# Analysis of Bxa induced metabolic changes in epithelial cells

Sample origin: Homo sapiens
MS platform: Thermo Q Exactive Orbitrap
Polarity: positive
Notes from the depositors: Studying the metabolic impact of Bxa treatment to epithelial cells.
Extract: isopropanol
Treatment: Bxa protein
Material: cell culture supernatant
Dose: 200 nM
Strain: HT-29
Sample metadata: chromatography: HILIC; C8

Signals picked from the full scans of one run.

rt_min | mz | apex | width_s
8.42 | 669.217 | 2.8e4 | 1
8.42 | 408.147 | 2.5e4 | 2
8.42 | 330.065 | 2.4e4 | 2
8.42 | 465.648 | 1.9e4 | 1
8.43 | 371.165 | 1.7e5 | 2
8.43 | 118.086 | 1.5e5 | 1
8.43 | 740.254 | 1.3e5 | 1
8.43 | 620.710 | 1.2e5 | 1
8.43 | 517.140 | 6.4e4 | 2
8.43 | 628.697 | 5.8e4 | 1
8.43 | 740.756 | 4.5e4 | 1
8.43 | 509.153 | 3.9e4 | 1
8.43 | 748.241 | 3.9e4 | 1
8.43 | 756.228 | 1.9e4 | 2
8.43 | 617.702 | 1.9e4 | 1
8.43 | 609.719 | 3.2e4 | 1
8.44 | 349.183 | 6.8e4 | 2
8.44 | 480.188 | 5.7e4 | 6
8.44 | 495.158 | 7.3e4 | 6
8.45 | 148.097 | 5.8e4 | 6
8.45 | 256.077 | 4.6e4 | 5
8.45 | 457.221 | 4.0e4 | 3
8.47 | 242.100 | 1.3e5 | 5
8.47 | 84.044 | 1.6e5 | 4
8.47 | 355.012 | 3.2e4 | 4
8.47 | 190.119 | 3.0e4 | 3
8.47 | 302.066 | 2.9e4 | 4
8.47 | 696.290 | 2.6e4 | 5
8.47 | 166.050 | 2.4e4 | 3
8.47 | 101.071 | 1.8e4 | 5
8.48 | 183.076 | 1.3e5 | 3
8.48 | 315.060 | 1.1e5 | 5
8.48 | 708.246 | 9.7e4 | 3
8.48 | 89.071 | 4.0e4 | 3
8.48 | 237.087 | 2.5e4 | 2
8.48 | 246.073 | 2.4e4 | 3
8.48 | 172.108 | 2.4e4 | 4
8.48 | 730.228 | 2.1e4 | 5
8.48 | 108.804 | 1.9e4 | 2
8.48 | 241.093 | 1.7e5 | 5
8.48 | 159.076 | 1.5e5 | 4
8.48 | 473.176 | 1.1e5 | 5
8.48 | 491.140 | 8.1e4 | 3
8.48 | 189.123 | 4.7e4 | 3
8.48 | 354.627 | 4.3e4 | 2
8.48 | 173.453 | 4.2e4 | 3
8.48 | 364.183 | 3.9e4 | 5
8.48 | 393.210 | 3.6e4 | 3
8.48 | 217.115 | 3.6e4 | 3
8.48 | 473.167 | 3.0e4 | 3
8.48 | 155.081 | 2.4e4 | 3
8.48 | 129.066 | 1.9e4 | 4
8.49 | 118.086 | 1.5e5 | 4
8.49 | 257.067 | 5.8e4 | 5
8.49 | 173.092 | 3.6e4 | 4
8.49 | 690.273 | 2.2e4 | 2
8.49 | 217.112 | 1.9e4 | 2
8.49 | 317.056 | 4.0e4 | 4
8.50 | 274.033 | 3.8e4 | 4
8.50 | 184.986 | 1.2e5 | 2
8.50 | 474.180 | 2.5e4 | 5
8.51 | 146.081 | 8.9e4 | 5
8.51 | 513.122 | 2.5e4 | 5
8.51 | 198.085 | 5.4e4 | 4
8.51 | 415.192 | 3.0e4 | 4
8.52 | 175.108 | 1.5e5 | 5
8.52 | 74.096 | 7.3e4 | 4
8.52 | 718.272 | 3.7e4 | 2
8.52 | 609.719 | 3.2e4 | 2
8.52 | 414.196 | 2.6e4 | 2
8.52 | 337.042 | 1.9e4 | 10
8.52 | 197.090 | 1.0e5 | 3
8.52 | 748.241 | 3.4e4 | 2
8.52 | 617.702 | 3.3e4 | 1
8.52 | 498.158 | 2.4e4 | 1
8.52 | 737.246 | 2.3e4 | 1
8.52 | 213.064 | 2.1e4 | 2
8.53 | 740.254 | 2.0e5 | 2
8.53 | 501.668 | 9.3e4 | 2
8.53 | 628.697 | 8.5e4 | 2
8.53 | 278.052 | 8.1e4 | 4
8.53 | 517.140 | 6.9e4 | 3
8.53 | 740.756 | 6.7e4 | 1
8.53 | 169.058 | 4.4e4 | 8
8.53 | 509.153 | 4.3e4 | 2
8.53 | 381.622 | 3.8e4 | 2
8.54 | 330.065 | 3.1e4 | 5
8.54 | 430.129 | 2.4e4 | 4
8.54 | 170.092 | 1.8e4 | 4
8.55 | 154.059 | 3.6e4 | 5
8.55 | 163.123 | 2.9e4 | 3
8.55 | 136.048 | 2.8e4 | 5
8.55 | 123.080 | 8.5e4 | 5
8.55 | 144.982 | 7.1e4 | 5
8.56 | 158.027 | 9.2e4 | 10
8.56 | 137.071 | 6.1e4 | 11
8.56 | 364.003 | 1.9e4 | 9
8.56 | 140.996 | 7.0e4 | 4
8.57 | 125.986 | 5.3e4 | 5
8.58 | 203.081 | 1.1e5 | 12
8.58 | 152.071 | 4.4e4 | 15
8.58 | 191.040 | 4.2e4 | 10
8.58 | 216.063 | 3.0e4 | 3
8.58 | 399.251 | 2.9e4 | 35
8.58 | 276.119 | 1.5e5 | 4
8.58 | 194.154 | 3.3e4 | 48
8.58 | 140.068 | 2.8e4 | 11
8.58 | 298.101 | 2.6e4 | 5
8.59 | 228.098 | 4.6e4 | 4
8.59 | 116.972 | 2.8e4 | 11
8.59 | 74.096 | 1.2e5 | 33
8.59 | 250.178 | 4.1e4 | 12
8.59 | 146.980 | 3.4e4 | 33
8.60 | 242.077 | 4.9e4 | 6
8.60 | 102.128 | 4.7e4 | 36
8.60 | 262.180 | 3.5e4 | 48
8.60 | 353.117 | 2.9e4 | 15
8.61 | 158.027 | 9.6e4 | 3
8.61 | 371.000 | 7.7e4 | 4
8.61 | 353.011 | 3.0e4 | 3
8.61 | 392.982 | 2.0e4 | 3
8.62 | 434.189 | 5.5e4 | 5
8.62 | 139.988 | 1.9e5 | 7
8.62 | 163.133 | 1.2e5 | 4
8.62 | 125.986 | 5.5e4 | 2
8.62 | 171.084 | 4.6e4 | 14
8.63 | 141.983 | 7.2e4 | 12
8.63 | 163.965 | 3.7e4 | 11
8.63 | 171.186 | 2.3e4 | 37
8.63 | 143.959 | 1.4e5 | 12
8.63 | 161.970 | 9.4e4 | 12
8.63 | 140.996 | 9.3e4 | 5
8.63 | 369.138 | 2.3e4 | 4
8.63 | 188.979 | 1.9e4 | 11
8.64 | 347.156 | 1.4e5 | 4
8.64 | 438.379 | 2.4e4 | 46
8.64 | 104.071 | 1.3e5 | 4
8.65 | 158.027 | 9.1e4 | 4
8.65 | 129.066 | 4.3e4 | 1
8.65 | 238.907 | 2.2e4 | 10
8.66 | 203.081 | 1.0e5 | 2
8.66 | 147.121 | 4.8e4 | 1
8.67 | 163.133 | 1.1e5 | 4
8.67 | 226.105 | 4.5e4 | 3
8.67 | 144.102 | 4.2e4 | 5
8.67 | 306.895 | 2.4e4 | 10
8.68 | 226.951 | 2.7e4 | 10
8.69 | 168.099 | 2.4e4 | 3
8.70 | 144.982 | 6.0e4 | 24
8.70 | 128.019 | 5.4e4 | 1
8.70 | 228.196 | 3.7e4 | 14
8.70 | 202.078 | 3.3e4 | 62
8.70 | 482.406 | 2.6e4 | 33
8.70 | 132.102 | 1.8e5 | 8
8.70 | 203.081 | 1.1e5 | 10
8.70 | 454.110 | 1.1e5 | 8
8.70 | 86.096 | 9.6e4 | 23
8.70 | 83.060 | 3.6e4 | 3
8.70 | 128.071 | 3.3e4 | 35
8.71 | 153.033 | 4.1e4 | 1
8.71 | 316.321 | 1.2e5 | 37
8.71 | 262.165 | 4.2e4 | 3
8.71 | 296.046 | 4.1e4 | 11
8.71 | 118.065 | 3.8e4 | 33
8.71 | 272.945 | 2.5e4 | 2
8.72 | 130.017 | 2.0e5 | 1
8.72 | 130.086 | 1.6e5 | 4
8.73 | 286.089 | 4.9e4 | 7
8.73 | 259.935 | 2.3e4 | 7
8.74 | 257.939 | 7.9e4 | 7
8.75 | 270.958 | 3.0e4 | 7
8.75 | 82.537 | 6.2e4 | 7
8.75 | 291.977 | 5.4e4 | 8
8.75 | 215.051 | 4.0e4 | 9
8.75 | 287.960 | 2.3e4 | 4
8.75 | 424.956 | 1.8e4 | 4
8.76 | 250.950 | 1.5e5 | 7
8.76 | 339.967 | 9.1e4 | 5
8.76 | 355.980 | 4.4e4 | 5
8.76 | 309.975 | 4.0e4 | 5
8.76 | 366.928 | 2.8e4 | 7
8.76 | 288.956 | 2.7e4 | 5
8.76 | 245.995 | 2.1e4 | 4
8.76 | 315.955 | 1.9e4 | 4
8.76 | 383.930 | 1.9e4 | 4
8.76 | 332.964 | 1.9e4 | 5
8.76 | 82.014 | 1.4e5 | 7
8.76 | 73.532 | 1.3e5 | 6
8.76 | 146.030 | 1.1e5 | 8
8.76 | 268.961 | 9.0e4 | 8
8.76 | 286.959 | 6.2e4 | 4
8.76 | 268.948 | 4.3e4 | 4
8.76 | 382.929 | 3.7e4 | 4
8.76 | 423.955 | 2.9e4 | 4
8.76 | 142.035 | 2.3e4 | 7
8.76 | 200.973 | 2.3e4 | 6
8.76 | 316.951 | 2.1e4 | 4
8.76 | 400.939 | 2.1e4 | 4
8.76 | 425.953 | 2.0e4 | 4
8.77 | 123.040 | 1.8e5 | 8
